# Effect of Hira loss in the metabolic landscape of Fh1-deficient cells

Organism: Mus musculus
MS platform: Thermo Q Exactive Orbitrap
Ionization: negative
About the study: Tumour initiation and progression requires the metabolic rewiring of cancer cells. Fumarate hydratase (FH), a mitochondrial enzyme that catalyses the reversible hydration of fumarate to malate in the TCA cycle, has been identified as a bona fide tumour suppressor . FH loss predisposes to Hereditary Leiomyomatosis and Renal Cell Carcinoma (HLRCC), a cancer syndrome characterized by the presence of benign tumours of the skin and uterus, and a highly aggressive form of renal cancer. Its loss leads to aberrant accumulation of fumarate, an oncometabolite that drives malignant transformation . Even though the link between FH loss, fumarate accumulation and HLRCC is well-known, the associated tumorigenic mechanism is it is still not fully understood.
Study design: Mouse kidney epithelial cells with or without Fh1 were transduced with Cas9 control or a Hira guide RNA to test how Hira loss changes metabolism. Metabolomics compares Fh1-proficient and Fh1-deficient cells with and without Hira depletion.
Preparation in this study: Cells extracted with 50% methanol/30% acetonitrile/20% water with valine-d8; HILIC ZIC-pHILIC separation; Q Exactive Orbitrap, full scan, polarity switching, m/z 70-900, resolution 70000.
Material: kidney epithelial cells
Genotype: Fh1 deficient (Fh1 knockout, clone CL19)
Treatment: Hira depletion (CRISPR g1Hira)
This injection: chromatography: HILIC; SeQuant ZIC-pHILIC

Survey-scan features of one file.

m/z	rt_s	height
792.242	1006	7.1e5
580.314	1006	6.9e5
271.938	1006	6.8e5
454.353	1006	6.6e5
91.639	1006	6.5e5
789.406	1006	6.4e5
574.821	1006	6.1e5
845.226	1006	5.6e5
436.846	1006	5.5e5
100.989	1006	5.0e5
79.865	1006	4.7e5
388.888	1006	4.7e5
769.772	1006	4.5e5
825.228	1006	4.4e5
683.774	1006	4.3e5
183.984	1006	4.1e5
180.927	1006	4.0e5
878.210	1006	3.8e5
663.808	1006	3.8e5
408.885	1006	3.7e5
188.928	1006	2.3e5
376.888	1006	1.8e5
91.638	1006	1.8e5
637.295	1006	1.6e5
185.976	1006	1.2e5
489.855	1007	7.4e5
864.718	1007	7.3e5
237.933	1007	7.0e5
866.719	1007	5.6e5
420.865	1007	5.1e5
205.966	1007	5.0e5
164.978	1007	4.9e5
125.981	1007	4.1e5
780.761	1007	4.0e5
610.825	1007	3.8e5
86.973	1007	3.5e5
246.898	1007	3.5e5
383.890	1007	3.5e5
230.948	1007	3.4e5
718.269	1007	1.8e5
337.911	1007	1.8e5
482.831	1007	1.8e5
231.943	1007	1.6e5
710.274	1007	1.6e5
697.107	1007	1.6e5
527.331	1007	1.2e5
180.961	1007	1.1e5
84.991	1008	1.0e6
754.084	1008	9.3e5
760.754	1008	9.1e5
400.896	1008	7.1e5
772.246	1008	6.8e5
182.989	1008	6.7e5
99.006	1008	6.6e5
860.047	1008	4.9e5
571.822	1008	4.7e5
145.979	1008	3.8e5
403.879	1008	3.8e5
85.986	1008	3.6e5
381.881	1008	3.1e5
440.830	1008	3.0e5
134.973	1008	1.8e5
751.254	1008	1.6e5
78.230	1008	1.4e5
505.849	1009	6.3e5
732.093	1009	5.9e5
655.292	1009	5.7e5
100.002	1009	5.3e5
555.827	1009	4.9e5
347.878	1009	4.5e5
855.726	1009	4.5e5
323.906	1009	4.2e5
754.417	1009	3.8e5
873.379	1009	3.6e5
199.956	1009	3.6e5
73.978	1009	3.5e5
396.862	1009	3.4e5
334.870	1009	2.3e5
522.865	1009	1.8e5
898.207	1009	1.5e5
162.906	1009	1.4e5
779.731	1011	1.0e6
295.406	1011	1.0e6
82.974	1011	7.8e5
250.940	1011	6.0e5
852.710	1011	5.0e5
495.843	1011	4.9e5
674.269	1011	4.0e5
128.981	1011	3.1e5
228.958	1011	3.0e5
180.971	1011	1.8e5
737.418	1011	1.6e5
746.746	1012	1.0e6
168.973	1012	8.6e5
799.728	1012	6.6e5
273.926	1012	3.4e5
274.927	1012	2.7e5
211.953	1012	2.1e5
568.305	1012	1.6e5
71.983	1012	1.1e5
